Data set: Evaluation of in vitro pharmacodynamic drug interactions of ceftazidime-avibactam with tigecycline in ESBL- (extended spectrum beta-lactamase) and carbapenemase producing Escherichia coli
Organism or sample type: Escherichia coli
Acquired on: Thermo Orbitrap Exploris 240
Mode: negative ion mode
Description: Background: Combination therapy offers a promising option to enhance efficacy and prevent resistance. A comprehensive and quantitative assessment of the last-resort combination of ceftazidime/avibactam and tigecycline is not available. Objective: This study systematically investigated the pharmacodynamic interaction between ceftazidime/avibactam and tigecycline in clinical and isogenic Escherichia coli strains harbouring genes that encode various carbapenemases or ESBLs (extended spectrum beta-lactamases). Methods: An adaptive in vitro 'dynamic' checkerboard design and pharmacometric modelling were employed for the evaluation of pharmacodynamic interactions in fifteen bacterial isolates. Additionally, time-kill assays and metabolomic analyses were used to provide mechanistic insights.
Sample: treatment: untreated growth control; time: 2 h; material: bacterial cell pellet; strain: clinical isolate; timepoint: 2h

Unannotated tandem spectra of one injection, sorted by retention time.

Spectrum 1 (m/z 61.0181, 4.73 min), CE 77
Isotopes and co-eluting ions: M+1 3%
61.0182	100

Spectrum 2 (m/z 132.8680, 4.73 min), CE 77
41.1893	2
51.8184	2
57.5021	2
73.1982	2
76.2048	2
77.2193	2
132.8681	100

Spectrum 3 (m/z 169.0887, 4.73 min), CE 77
56.9453	33
72.0094	48
152.0627	100
169.0883	45

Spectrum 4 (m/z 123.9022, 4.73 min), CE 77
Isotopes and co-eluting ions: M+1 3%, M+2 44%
50.7821	6
52.0200	8
56.0521	6
95.1977	6
123.9023	100

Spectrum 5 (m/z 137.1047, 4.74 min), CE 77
90.0958	1
137.1047	100

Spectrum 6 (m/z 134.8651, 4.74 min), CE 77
53.7405	1
87.6117	2
126.7214	2
134.8656	100

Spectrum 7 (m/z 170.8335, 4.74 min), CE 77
154.0691	55
168.0250	27
170.8338	100

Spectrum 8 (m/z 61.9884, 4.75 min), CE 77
45.9935	7
61.9885	100

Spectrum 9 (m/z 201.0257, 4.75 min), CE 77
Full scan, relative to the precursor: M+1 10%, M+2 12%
59.0139	100
157.0355	5

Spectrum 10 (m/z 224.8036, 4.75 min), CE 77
57.2662	14
62.1710	11
68.4137	16
72.3075	20
126.9053	54
181.3399	14
224.8043	100

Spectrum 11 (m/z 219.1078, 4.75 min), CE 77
56.7431	12
67.0612	10
81.5861	9
84.7582	11
104.9109	10
108.2292	10
137.1049	100

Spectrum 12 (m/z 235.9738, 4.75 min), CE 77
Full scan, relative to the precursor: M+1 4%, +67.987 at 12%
54.2510	12
59.0139	100
74.5785	13
81.6776	15
82.4868	13
85.7575	15

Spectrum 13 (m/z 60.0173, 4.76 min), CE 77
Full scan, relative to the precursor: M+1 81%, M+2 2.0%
59.0141	1
60.0173	100

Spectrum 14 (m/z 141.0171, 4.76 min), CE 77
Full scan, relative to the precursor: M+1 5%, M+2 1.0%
59.0139	100

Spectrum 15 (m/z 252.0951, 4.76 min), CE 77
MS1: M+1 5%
72.0095	13
153.0655	40
170.0922	100
211.8549	11

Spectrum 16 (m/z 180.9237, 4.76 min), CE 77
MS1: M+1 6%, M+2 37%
55.5354	15
65.4036	14
83.0252	100
93.8363	16
116.1847	13
141.0170	15

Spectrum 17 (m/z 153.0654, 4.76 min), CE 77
47.7289	93
57.2443	89
66.6335	100
70.3344	87
90.9481	90
109.0758	92
117.4339	99
122.0239	88
129.6102	89

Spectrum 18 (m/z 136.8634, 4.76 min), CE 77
41.9121	6
94.9808	7
112.9199	5
136.8631	100

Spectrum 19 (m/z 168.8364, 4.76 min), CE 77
72.0092	52
152.0629	100
168.8365	74

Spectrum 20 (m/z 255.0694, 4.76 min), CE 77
59.9986	8
61.9885	100
157.1814	7

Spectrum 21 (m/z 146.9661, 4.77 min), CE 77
45.9935	4
61.9885	100

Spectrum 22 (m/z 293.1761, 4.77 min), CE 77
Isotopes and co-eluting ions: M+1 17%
71.0143	8
192.1162	6
220.1470	67
221.1547	100
236.1058	67

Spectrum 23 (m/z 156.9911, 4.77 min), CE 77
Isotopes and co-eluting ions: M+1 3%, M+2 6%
43.4822	11
59.0139	100
83.2231	10
94.8416	10
112.9224	12
150.7177	11

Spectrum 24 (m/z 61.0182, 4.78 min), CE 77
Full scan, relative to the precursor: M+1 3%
61.0182	100

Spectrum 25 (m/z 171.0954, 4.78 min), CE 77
73.0128	31
103.1298	18
154.0689	100
171.0959	36

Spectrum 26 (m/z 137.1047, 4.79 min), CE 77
46.0018	1
137.1048	100

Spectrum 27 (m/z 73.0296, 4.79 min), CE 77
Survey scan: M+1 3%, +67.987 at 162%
73.0296	100

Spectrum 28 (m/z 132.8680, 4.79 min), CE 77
40.6756	2
41.0496	2
47.5187	2
80.9912	2
132.8681	100

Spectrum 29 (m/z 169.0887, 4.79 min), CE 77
72.0094	37
108.0725	23
152.0624	100
158.9242	19
169.0891	66

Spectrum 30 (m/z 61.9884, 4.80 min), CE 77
45.9935	7
61.9885	100

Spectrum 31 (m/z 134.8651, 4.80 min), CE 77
96.9125	2
99.9257	2
134.8656	100

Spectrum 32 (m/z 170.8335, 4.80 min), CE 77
73.0127	26
133.1243	18
154.0685	100
170.8334	61

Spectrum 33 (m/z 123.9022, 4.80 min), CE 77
97.1479	8
123.9025	100

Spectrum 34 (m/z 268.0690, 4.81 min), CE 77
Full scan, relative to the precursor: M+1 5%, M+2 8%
55.9409	27
56.9290	24
153.0655	66
170.0926	100
217.0495	26

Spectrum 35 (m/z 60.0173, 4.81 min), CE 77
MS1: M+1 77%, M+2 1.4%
60.0173	100

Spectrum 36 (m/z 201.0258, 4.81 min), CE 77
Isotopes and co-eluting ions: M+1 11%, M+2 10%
59.0139	100
157.0358	6
201.0260	5

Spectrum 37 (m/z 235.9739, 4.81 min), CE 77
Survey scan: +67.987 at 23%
59.0140	100
114.0779	12
177.0926	14
192.1169	20

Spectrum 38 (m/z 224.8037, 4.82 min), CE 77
67.0672	16
121.0997	16
126.9052	70
224.8034	100

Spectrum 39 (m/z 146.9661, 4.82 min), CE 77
61.9885	100

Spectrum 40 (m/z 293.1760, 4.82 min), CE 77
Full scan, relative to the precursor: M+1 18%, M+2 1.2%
71.0139	6
192.1172	9
220.1470	57
221.1548	100
236.1054	64
236.1339	5

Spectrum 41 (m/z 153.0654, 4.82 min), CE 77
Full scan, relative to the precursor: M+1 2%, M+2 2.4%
72.9071	28
88.8844	28
101.1325	32
109.0755	100
153.0659	89

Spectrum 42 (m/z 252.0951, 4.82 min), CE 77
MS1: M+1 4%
55.0473	8
65.8981	7
72.0092	19
153.0660	58
164.1890	8
170.0919	100

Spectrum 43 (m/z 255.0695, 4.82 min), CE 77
61.9884	100
96.0351	6

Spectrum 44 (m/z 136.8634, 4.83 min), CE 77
40.0528	4
90.0961	7
136.8632	100

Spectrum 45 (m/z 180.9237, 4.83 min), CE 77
62.4307	23
73.8495	24
83.0254	100
157.9500	26
180.9239	31

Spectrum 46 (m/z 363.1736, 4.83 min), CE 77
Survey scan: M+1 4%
72.0089	12
84.9661	9
153.0661	44
154.9534	8
170.0919	100
241.9107	9
330.3654	9

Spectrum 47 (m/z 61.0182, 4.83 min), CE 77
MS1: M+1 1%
61.0182	100

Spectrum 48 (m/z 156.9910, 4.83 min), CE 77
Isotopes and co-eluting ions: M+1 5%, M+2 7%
59.0139	100
69.9881	9
112.9229	10

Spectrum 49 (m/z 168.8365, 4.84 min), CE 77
45.9838	10
72.0090	59
152.0621	100
156.1505	12
168.8363	37

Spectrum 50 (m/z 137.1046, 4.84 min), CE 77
46.0016	1
90.0959	1
137.1048	100

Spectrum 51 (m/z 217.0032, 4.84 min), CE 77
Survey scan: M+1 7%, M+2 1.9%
59.0139	100
174.9929	33
217.0036	8

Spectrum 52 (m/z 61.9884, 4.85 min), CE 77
45.9935	7
61.9885	100

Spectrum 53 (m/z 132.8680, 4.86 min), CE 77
44.9966	2
80.5241	2
87.3965	2
129.7311	2
132.8681	100

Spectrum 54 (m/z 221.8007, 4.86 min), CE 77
57.9955	11
63.9627	45
78.9859	64
123.9025	100

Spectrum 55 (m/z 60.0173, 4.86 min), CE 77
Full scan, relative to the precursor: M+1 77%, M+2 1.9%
60.0173	100

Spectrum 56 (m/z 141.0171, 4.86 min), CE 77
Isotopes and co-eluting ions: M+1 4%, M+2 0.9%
59.0139	100

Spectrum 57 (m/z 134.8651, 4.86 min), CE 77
79.0135	1
103.0434	1
116.9980	1
134.8656	100

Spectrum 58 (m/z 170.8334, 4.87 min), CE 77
72.0093	9
73.0126	25
80.8773	10
110.0792	11
153.0651	15
154.0686	100
170.8336	31

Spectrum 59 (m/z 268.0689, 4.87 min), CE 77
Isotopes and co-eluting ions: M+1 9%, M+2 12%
72.0088	24
153.0653	42
170.0922	100

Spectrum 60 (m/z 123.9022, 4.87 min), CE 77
65.0607	7
123.9024	100

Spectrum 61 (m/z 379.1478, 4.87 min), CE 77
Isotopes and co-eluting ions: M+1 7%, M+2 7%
72.0093	12
153.0658	40
170.0920	100
373.3057	10

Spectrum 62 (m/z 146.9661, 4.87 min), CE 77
45.9935	5
61.9885	100

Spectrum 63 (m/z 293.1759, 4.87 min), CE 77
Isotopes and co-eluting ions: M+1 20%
71.0143	6
192.1157	9
193.1609	4
218.0947	5
220.1470	47
221.1549	100
236.1055	53

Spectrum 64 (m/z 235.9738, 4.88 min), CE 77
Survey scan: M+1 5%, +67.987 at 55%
59.0138	100
115.1476	13
172.1918	11

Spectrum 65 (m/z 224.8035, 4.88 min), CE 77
67.4425	16
74.7784	14
102.4271	15
108.4807	17
126.9053	61
138.3079	16
138.3648	15
224.8047	100

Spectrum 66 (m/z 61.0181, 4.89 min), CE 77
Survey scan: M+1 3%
61.0182	100

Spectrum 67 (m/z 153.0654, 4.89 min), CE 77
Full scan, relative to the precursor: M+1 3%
43.7388	14
47.3311	16
48.5392	17
59.3565	13
80.1233	16
91.8579	17
101.1606	17
109.0756	80
153.0656	100

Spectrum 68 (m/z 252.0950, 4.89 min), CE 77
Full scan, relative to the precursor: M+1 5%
72.0093	19
100.0892	6
109.0760	6
135.8259	6
153.0653	47
170.0923	100

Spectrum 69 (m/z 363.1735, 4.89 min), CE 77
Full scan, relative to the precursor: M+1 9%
72.0094	8
153.0656	42
170.0919	100

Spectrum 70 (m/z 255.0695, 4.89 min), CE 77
61.9885	100
121.7727	5

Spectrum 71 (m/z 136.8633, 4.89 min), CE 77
46.0018	8
48.9156	5
90.0962	6
95.0836	6
116.9010	5
136.8630	100

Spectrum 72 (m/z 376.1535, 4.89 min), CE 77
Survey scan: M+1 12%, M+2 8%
54.3034	84
56.5806	79
59.1536	88
76.1259	100
77.8090	84
78.0741	81
94.5186	95
130.2177	80
170.0928	88
174.3552	96

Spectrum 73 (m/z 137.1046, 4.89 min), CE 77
90.0958	1
137.1047	100

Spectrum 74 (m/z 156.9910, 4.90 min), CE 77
43.0420	14
59.0139	100
133.8952	14

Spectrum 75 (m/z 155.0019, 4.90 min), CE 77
42.9882	100
69.0949	99
74.0923	98
83.0251	93

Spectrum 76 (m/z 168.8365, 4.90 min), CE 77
72.0094	43
96.0735	6
108.0727	17
152.0623	100
168.8359	14

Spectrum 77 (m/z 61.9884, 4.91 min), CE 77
45.9935	7
61.9885	100

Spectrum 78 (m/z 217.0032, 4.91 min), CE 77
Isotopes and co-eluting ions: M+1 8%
49.0411	4
59.0139	100
174.9931	27
203.9999	5
217.0038	8

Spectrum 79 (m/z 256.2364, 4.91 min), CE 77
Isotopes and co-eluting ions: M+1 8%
96.8753	8
256.2368	100

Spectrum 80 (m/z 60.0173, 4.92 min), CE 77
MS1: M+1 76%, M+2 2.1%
59.0140	1
60.0173	100

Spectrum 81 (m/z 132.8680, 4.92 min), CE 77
47.1512	2
49.3345	2
51.2969	2
132.8681	100

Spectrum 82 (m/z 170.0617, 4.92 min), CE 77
72.0092	42
97.0756	7
109.0756	11
153.0656	100

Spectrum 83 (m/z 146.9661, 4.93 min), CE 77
61.9885	100

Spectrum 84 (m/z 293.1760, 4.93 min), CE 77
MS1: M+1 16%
192.1169	7
220.1473	50
221.1549	100
236.1059	51
293.1791	6

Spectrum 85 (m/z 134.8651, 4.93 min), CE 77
56.6761	2
95.2440	2
134.8656	100

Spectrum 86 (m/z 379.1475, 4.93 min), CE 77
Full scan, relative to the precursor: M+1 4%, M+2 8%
51.0798	6
72.0094	16
153.0652	49
170.0921	100
194.9811	6
206.9450	5
345.7399	6

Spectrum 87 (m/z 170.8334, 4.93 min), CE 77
72.0093	17
73.0077	6
73.0127	35
109.0759	9
110.0796	11
153.0660	21
154.0691	100
170.8331	18

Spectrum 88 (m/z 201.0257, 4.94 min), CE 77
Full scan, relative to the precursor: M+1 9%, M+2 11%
59.0139	100
157.0361	7

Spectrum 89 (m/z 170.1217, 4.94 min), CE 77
72.0093	46
97.0756	8
109.0756	14
153.0656	100

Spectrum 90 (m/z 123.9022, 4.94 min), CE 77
41.1485	6
44.2557	7
86.3814	6
123.9023	100

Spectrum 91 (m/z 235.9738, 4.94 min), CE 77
59.0139	100
177.0931	16
192.1162	15
